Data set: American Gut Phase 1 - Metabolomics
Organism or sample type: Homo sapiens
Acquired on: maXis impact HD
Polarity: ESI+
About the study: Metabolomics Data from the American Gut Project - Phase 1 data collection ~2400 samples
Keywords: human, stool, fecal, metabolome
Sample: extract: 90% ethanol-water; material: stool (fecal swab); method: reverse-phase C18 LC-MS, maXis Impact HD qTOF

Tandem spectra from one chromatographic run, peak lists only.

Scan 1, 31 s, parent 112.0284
{"mass_to_charge": [84.015,90.016,93.021,99.020,102.026,102.959,106.027,112.028], "ab": [0.218,0.109,1.000,0.408,0.035,0.020,0.051,0.844]}

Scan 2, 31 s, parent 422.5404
{"mass_to_charge": [130.999,149.016,163.086,167.021,170.026,276.980,277.987,309.945,311.946,329.075,340.161,351.954,377.018,403.142], "ab": [0.332,0.481,0.202,0.346,0.173,0.212,0.183,0.159,0.207,0.269,0.188,0.212,1.000,0.163]}

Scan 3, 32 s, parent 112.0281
{"mass_to_charge": [75.011,82.981,84.015,90.014,93.021,97.025,99.020,102.024,106.030,108.024,112.028], "ab": [0.086,0.026,0.251,0.171,0.895,0.057,0.279,0.098,0.069,0.020,1.000]}

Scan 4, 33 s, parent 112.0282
{"mass_to_charge": [75.008,75.045,81.009,84.015,90.014,93.020,99.020,102.025,103.022,106.025,112.029], "ab": [0.028,0.020,0.036,0.207,0.039,0.889,0.346,0.048,0.035,0.027,1.000]}

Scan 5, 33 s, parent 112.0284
{"mass_to_charge": [75.010,75.044,84.016,90.016,93.021,99.020,100.003,100.020,103.024,106.024,112.028], "ab": [0.103,0.032,0.272,0.180,1.000,0.426,0.026,0.026,0.079,0.023,0.932]}

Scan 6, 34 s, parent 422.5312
{"mass_to_charge": [115.954,131.005,140.065,149.014,167.017,189.971,212.908,240.046,245.939,328.049,349.025,377.015,402.133,404.153], "ab": [0.166,0.234,0.166,0.712,0.205,0.171,0.161,0.171,0.215,0.166,0.249,1.000,0.273,0.181]}

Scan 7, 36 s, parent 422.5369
{"mass_to_charge": [131.004,149.014,167.020,183.053,246.920,317.021,329.036,331.952,349.025,355.945,377.020,386.019,395.973,397.028], "ab": [0.670,0.272,0.164,0.131,0.154,0.093,0.111,0.242,0.270,0.106,1.000,0.217,0.096,0.161]}

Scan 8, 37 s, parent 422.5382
{"mass_to_charge": [131.000,149.015,167.030,254.972,330.048,331.978,347.025,349.022,358.150,367.039,376.745,377.018,386.022,397.030], "ab": [0.234,0.559,0.346,0.169,0.156,0.234,0.342,0.567,0.190,0.203,0.203,1.000,0.346,0.307]}

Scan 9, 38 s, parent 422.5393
{"mass_to_charge": [127.043,131.002,149.008,167.024,223.044,228.921,246.979,331.953,337.133,349.027,376.731,377.021,386.033,397.026], "ab": [0.289,0.510,0.351,0.351,0.236,0.207,0.216,0.240,0.216,0.461,0.231,1.000,0.289,0.351]}

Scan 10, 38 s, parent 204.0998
{"mass_to_charge": [90.066,96.041,103.019,112.027,112.080,115.034,137.017,138.057,149.036,158.098,166.032,168.017,170.084,204.102], "ab": [0.108,0.071,0.061,0.311,0.071,0.152,0.098,0.084,0.108,0.182,0.115,0.084,0.095,1.000]}

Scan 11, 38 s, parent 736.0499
{"mass_to_charge": [115.036,134.065,286.919,376.020,382.420,386.008,443.999,452.540,526.938,527.003,605.581,622.024,644.011,645.006], "ab": [0.066,0.043,0.039,0.034,0.032,0.041,0.030,0.034,0.042,0.035,0.030,0.129,1.000,0.084]}

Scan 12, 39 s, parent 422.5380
{"mass_to_charge": [112.997,129.139,130.999,149.012,167.020,238.016,240.100,291.939,301.995,349.031,350.002,377.015,385.409,386.025], "ab": [0.221,0.196,0.667,0.579,0.323,0.225,0.162,0.201,0.162,0.319,0.172,1.000,0.206,0.196]}

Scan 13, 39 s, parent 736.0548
{"mass_to_charge": [115.039,130.999,149.014,167.025,378.010,423.040,465.893,530.671,580.112,622.019,622.046,644.009,645.014,697.865], "ab": [0.058,0.060,0.066,0.043,0.048,0.079,0.048,0.060,0.043,0.086,0.077,1.000,0.189,0.044]}

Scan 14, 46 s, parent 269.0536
{"mass_to_charge": [81.031,121.082,149.006,167.024,177.006,178.037,195.018,196.022,207.184,211.117,223.055,223.205,224.043,228.897], "ab": [0.088,0.098,0.139,0.155,0.639,0.098,1.000,0.139,0.118,0.112,0.095,0.071,0.105,0.071]}

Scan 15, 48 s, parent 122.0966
{"mass_to_charge": [102.005,122.096], "ab": [0.069,1.000]}

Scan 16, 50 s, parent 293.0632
{"mass_to_charge": [120.079,136.089,145.102,155.086,161.080,201.042,220.048,236.043,246.103,273.918,274.970,282.219,291.100,293.063], "ab": [0.066,0.068,0.078,0.068,0.078,0.161,0.083,0.078,0.066,0.071,0.078,0.085,0.100,1.000]}

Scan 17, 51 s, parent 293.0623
{"mass_to_charge": [84.081,111.045,112.023,174.973,193.049,194.065,219.021,219.050,220.052,232.035,274.983,275.142,276.085,293.061], "ab": [0.062,0.075,0.075,0.082,0.080,0.080,0.082,0.077,0.107,0.077,0.080,0.090,0.067,1.000]}

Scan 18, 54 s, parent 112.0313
{"mass_to_charge": [75.010,84.015,90.016,93.021,94.023,99.021,102.027,106.024,112.028], "ab": [0.080,0.255,0.091,1.000,0.020,0.354,0.080,0.037,0.755]}

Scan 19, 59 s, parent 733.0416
{"mass_to_charge": [115.036,143.030,167.035,269.925,286.988,308.749,338.000,377.018,581.967,602.042,620.792,622.023,644.009,659.635], "ab": [0.106,0.089,0.089,0.094,0.096,0.077,0.125,0.106,0.086,0.082,0.086,0.271,1.000,0.077]}

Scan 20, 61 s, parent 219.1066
{"mass_to_charge": [90.056,108.042,111.850,112.993,116.033,135.048,173.141,177.004,182.088,203.087,206.096,209.057,217.104,219.105], "ab": [0.532,0.143,0.143,0.156,0.162,0.156,0.227,0.214,0.156,0.169,0.188,0.149,1.000,0.481]}

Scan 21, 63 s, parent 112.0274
{"mass_to_charge": [75.011,82.978,84.016,90.016,93.021,94.020,97.026,97.874,99.020,102.026,103.027,104.987,106.029,112.028], "ab": [0.099,0.039,0.177,0.150,0.828,0.054,0.036,0.019,0.674,0.099,0.018,0.019,0.055,1.000]}

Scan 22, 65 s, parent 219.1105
{"mass_to_charge": [81.115,87.001,88.038,127.037,127.070,131.002,145.046,151.008,174.030,177.012,190.997,192.004,217.104], "ab": [0.139,0.164,0.197,0.254,0.139,0.221,0.213,0.213,0.295,0.246,0.189,0.246,1.000]}

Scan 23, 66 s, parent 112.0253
{"mass_to_charge": [75.010,84.015,86.121,88.018,90.015,93.021,94.023,99.020,102.024,103.028,106.029,109.022,112.029], "ab": [0.046,0.215,0.015,0.016,0.092,0.704,0.018,0.274,0.056,0.015,0.027,0.018,1.000]}

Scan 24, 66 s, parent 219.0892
{"mass_to_charge": [78.038,127.037,130.049,168.067,177.009,195.019,201.073,203.020,217.106], "ab": [0.247,0.416,0.178,0.228,0.208,0.208,0.247,0.188,1.000]}

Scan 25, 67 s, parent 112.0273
{"mass_to_charge": [75.010,82.978,84.015,90.015,93.020,94.025,99.021,102.024,106.029,112.028], "ab": [0.084,0.023,0.155,0.083,1.000,0.031,0.510,0.027,0.086,0.771]}

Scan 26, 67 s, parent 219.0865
{"mass_to_charge": [110.973,127.038,132.005,148.063,149.009,153.043,167.078,172.136,174.110,175.090,175.116,213.947,217.099,219.084], "ab": [0.180,0.757,0.207,0.243,0.351,0.360,0.162,0.153,0.306,0.225,0.306,0.162,1.000,0.397]}

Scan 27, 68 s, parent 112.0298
{"mass_to_charge": [75.009,84.016,90.017,93.021,93.098,94.023,99.020,103.024,103.060,106.027,108.026,112.028], "ab": [0.025,0.273,0.094,0.735,0.017,0.015,0.466,0.043,0.019,0.048,0.025,1.000]}

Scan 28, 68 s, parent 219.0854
{"mass_to_charge": [97.028,111.044,126.055,127.039,135.048,145.049,148.062,149.011,158.048,175.042,198.928,211.074,217.104,217.190], "ab": [0.318,0.271,0.337,1.000,0.234,0.421,0.337,0.253,0.346,0.608,0.281,0.327,0.253,0.327]}

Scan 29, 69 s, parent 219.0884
{"mass_to_charge": [127.037,128.017,132.998,146.062,152.044,169.067,177.022,195.017,202.047,202.081,207.057,217.106], "ab": [1.000,0.216,0.173,0.187,0.201,0.216,0.194,0.396,0.194,0.151,0.180,0.216]}

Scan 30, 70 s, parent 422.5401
{"mass_to_charge": [116.983,131.004,149.013,167.019,167.067,287.941,289.942,311.948,313.947,324.097,376.435,377.013,386.018,397.045], "ab": [0.181,0.721,1.000,0.228,0.153,0.209,0.386,0.149,0.237,0.149,0.172,0.395,0.219,0.177]}

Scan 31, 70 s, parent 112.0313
{"mass_to_charge": [75.011,75.077,81.012,82.981,84.016,90.014,92.949,93.021,93.989,97.023,99.021,102.026,106.029,112.027], "ab": [0.084,0.041,0.074,0.046,0.288,0.109,0.044,1.000,0.036,0.043,0.477,0.042,0.048,0.825]}

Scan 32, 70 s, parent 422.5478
{"mass_to_charge": [131.002,149.011,167.022,172.857,206.100,212.915,229.925,245.938,247.070,316.210,327.998,376.774,377.025,393.978], "ab": [0.823,1.000,0.117,0.120,0.113,0.170,0.130,0.243,0.127,0.163,0.133,0.123,0.197,0.130]}

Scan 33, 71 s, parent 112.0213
{"mass_to_charge": [75.009,75.044,76.013,84.017,88.006,90.016,92.988,93.020,99.020,102.025,103.023,106.027,107.012,108.029], "ab": [0.088,0.040,0.031,0.410,0.023,0.086,0.028,1.000,0.513,0.028,0.055,0.061,0.025,0.064]}

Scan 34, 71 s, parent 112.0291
{"mass_to_charge": [75.011,83.984,84.016,85.017,86.974,90.016,93.021,97.025,98.974,98.996,99.020,102.028,103.022,112.028], "ab": [0.032,0.017,0.266,0.018,0.021,0.087,0.741,0.028,0.022,0.028,0.442,0.030,0.020,1.000]}

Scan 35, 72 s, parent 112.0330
{"mass_to_charge": [75.008,82.985,84.015,88.007,90.014,90.108,93.021,94.019,97.026,99.020,103.022,106.027], "ab": [0.034,0.025,0.334,0.020,0.114,0.021,1.000,0.024,0.021,0.700,0.058,0.068]}

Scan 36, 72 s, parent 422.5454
{"mass_to_charge": [112.992,131.002,149.011,150.014,167.023,242.932,267.940,331.035,354.937,377.016,393.934,393.982,397.035,420.082], "ab": [0.204,1.000,0.627,0.142,0.254,0.142,0.142,0.146,0.131,0.381,0.131,0.127,0.131,0.150]}

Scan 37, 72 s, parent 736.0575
{"mass_to_charge": [115.037,131.002,149.011,289.935,312.247,367.770,377.021,459.983,622.029,623.027,629.702,643.943,644.014,645.007], "ab": [0.072,0.038,0.045,0.040,0.033,0.033,0.082,0.033,0.226,0.053,0.032,0.033,1.000,0.073]}

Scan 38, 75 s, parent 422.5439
{"mass_to_charge": [100.988,112.990,131.001,149.013,167.022,223.051,254.927,270.999,285.954,318.704,339.061,376.751,377.025,386.016], "ab": [0.132,0.149,1.000,0.657,0.525,0.155,0.188,0.116,0.201,0.119,0.122,0.267,0.452,0.327]}

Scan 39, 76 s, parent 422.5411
{"mass_to_charge": [131.001,136.078,149.013,167.026,245.935,259.990,269.947,289.946,355.976,377.019,378.033,379.364,385.467,397.023], "ab": [1.000,0.167,0.737,0.232,0.276,0.154,0.154,0.215,0.158,0.781,0.237,0.149,0.149,0.167]}

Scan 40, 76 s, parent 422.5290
{"mass_to_charge": [112.974,112.993,131.001,149.011,167.021,202.079,313.945,321.018,338.996,340.022,371.963,376.659,377.018,386.024], "ab": [0.135,0.183,0.879,1.000,0.352,0.121,0.166,0.124,0.145,0.135,0.152,0.128,0.790,0.503]}

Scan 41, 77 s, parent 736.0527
{"mass_to_charge": [115.037,131.000,149.013,167.023,377.013,407.150,415.986,423.031,540.012,580.238,622.029,644.010,645.007,646.025], "ab": [0.135,0.104,0.085,0.039,0.061,0.040,0.070,0.036,0.055,0.037,0.177,1.000,0.136,0.045]}

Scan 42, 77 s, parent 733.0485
{"mass_to_charge": [114.066,115.035,131.001,204.975,208.923,281.906,377.015,467.267,512.418,594.968,605.042,622.022,644.008,645.010], "ab": [0.051,0.183,0.042,0.042,0.041,0.044,0.072,0.054,0.050,0.041,0.066,0.223,1.000,0.214]}

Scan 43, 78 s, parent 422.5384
{"mass_to_charge": [112.918,131.001,149.013,167.021,183.076,186.966,225.826,245.935,318.053,333.953,377.014,377.256,386.034,396.009], "ab": [0.194,0.491,0.478,0.545,0.194,0.162,0.167,0.406,0.167,0.185,1.000,0.185,0.509,0.162]}

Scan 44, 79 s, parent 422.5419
{"mass_to_charge": [131.003,149.011,167.027,181.961,212.910,246.920,248.912,283.885,287.947,353.970,356.961,377.018,378.018,413.978], "ab": [0.498,0.742,0.273,0.150,0.195,0.191,0.142,0.187,0.157,0.142,0.142,1.000,0.183,0.191]}

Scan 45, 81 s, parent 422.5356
{"mass_to_charge": [131.001,149.015,167.021,186.963,210.049,212.917,223.044,247.931,254.092,254.929,351.964,377.019,385.152,386.019], "ab": [0.512,0.762,0.201,0.142,0.093,0.131,0.108,0.128,0.093,0.134,0.110,1.000,0.122,0.448]}

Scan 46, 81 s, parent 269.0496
{"mass_to_charge": [94.064,98.977,125.058,131.002,136.059,149.013,167.020,175.026,177.006,194.079,195.017,197.023,213.016,253.077], "ab": [0.080,0.086,0.070,0.247,0.075,0.201,0.134,0.072,0.938,0.070,1.000,0.091,0.089,0.072]}

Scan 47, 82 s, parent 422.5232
{"mass_to_charge": [131.000,135.001,149.010,167.024,279.013,301.972,318.991,331.954,333.954,345.943,349.194,376.742,377.016,386.022], "ab": [0.396,0.124,0.352,0.205,0.131,0.114,0.138,0.205,0.117,0.117,0.158,0.195,1.000,0.245]}

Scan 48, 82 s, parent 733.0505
{"mass_to_charge": [115.034,307.714,331.957,377.018,387.030,561.851,563.363,574.020,622.028,641.002,643.876,644.011,645.015,666.084], "ab": [0.074,0.040,0.035,0.086,0.036,0.054,0.048,0.035,0.288,0.082,0.035,1.000,0.188,0.048]}

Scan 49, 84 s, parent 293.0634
{"mass_to_charge": [89.060,113.028,121.054,135.180,158.973,161.907,199.997,201.041,220.051,247.068,249.963,265.960,282.913,293.065], "ab": [0.048,0.035,0.029,0.051,0.038,0.039,0.033,0.109,0.039,0.071,0.045,0.042,0.036,1.000]}

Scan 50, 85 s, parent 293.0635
{"mass_to_charge": [135.022,136.930,151.984,167.028,167.154,171.019,201.004,201.041,213.009,218.927,219.930,220.056,236.943,293.064], "ab": [0.045,0.042,0.050,0.047,0.053,0.057,0.047,0.116,0.046,0.038,0.028,0.032,0.031,1.000]}

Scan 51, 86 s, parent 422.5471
{"mass_to_charge": [131.002,149.011,167.022,212.921,247.929,249.085,272.941,289.932,309.723,377.013,386.024,393.974,397.024,397.966], "ab": [1.000,0.751,0.439,0.154,0.172,0.226,0.163,0.199,0.195,0.756,0.348,0.226,0.317,0.226]}

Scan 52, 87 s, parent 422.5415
{"mass_to_charge": [112.991,124.116,131.000,149.014,167.020,214.993,227.952,236.051,246.925,318.006,346.336,373.957,376.214,377.019], "ab": [0.405,0.227,0.681,0.981,0.264,0.203,0.215,0.264,0.239,0.203,0.215,0.203,0.251,1.000]}

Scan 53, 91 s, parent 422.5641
{"mass_to_charge": [131.002,149.012,167.022,223.048,245.943,246.922,268.956,291.996,331.952,351.958,377.014,386.023,393.974,397.040], "ab": [1.000,0.476,0.359,0.276,0.331,0.269,0.262,0.269,0.234,0.262,0.717,0.766,0.331,0.234]}

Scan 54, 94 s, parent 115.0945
{"mass_to_charge": [79.053,84.015,86.974,90.948,94.011,96.016,96.081,115.095], "ab": [0.147,0.173,0.110,0.215,0.178,0.126,0.340,1.000]}

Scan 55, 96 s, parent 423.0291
{"mass_to_charge": [131.002,135.002,149.013,167.023,200.763,243.938,254.925,328.006,338.752,349.018,356.946,377.018,381.791,397.956], "ab": [0.552,0.260,0.696,0.238,0.276,0.221,0.232,0.265,0.227,0.221,0.254,1.000,0.188,0.293]}

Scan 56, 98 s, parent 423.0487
{"mass_to_charge": [112.991,131.003,149.014,167.021,228.050,252.929,298.093,311.946,320.085,331.966,375.049,377.017,380.969,395.970], "ab": [0.137,0.301,1.000,0.332,0.155,0.128,0.146,0.133,0.146,0.199,0.142,0.982,0.177,0.168]}

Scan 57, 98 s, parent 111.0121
{"mass_to_charge": [75.009,84.015,84.065,90.016,93.021,99.020,102.029,106.027], "ab": [0.115,0.170,0.041,0.158,1.000,0.542,0.057,0.090]}

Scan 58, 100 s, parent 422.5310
{"mass_to_charge": [100.993,112.993,131.002,149.012,167.022,206.970,245.940,254.919,307.998,331.186,377.019,378.087,386.018,397.020], "ab": [0.130,0.207,0.475,0.301,0.262,0.147,0.183,0.121,0.109,0.145,1.000,0.112,0.130,0.130]}

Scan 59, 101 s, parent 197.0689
{"mass_to_charge": [119.037,134.022,135.947,140.046,146.025,154.091,158.053,158.969,176.127,178.033,180.067,197.067], "ab": [0.045,0.050,0.045,0.374,0.050,0.080,0.110,0.037,0.048,0.050,0.047,1.000]}

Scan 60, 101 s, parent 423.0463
{"mass_to_charge": [131.001,131.088,131.962,149.011,167.023,169.034,181.035,245.947,247.928,274.142,317.993,331.946,377.014,386.029], "ab": [1.000,0.308,0.316,0.974,0.940,0.299,0.316,0.299,0.316,0.282,0.342,0.427,0.761,0.795]}
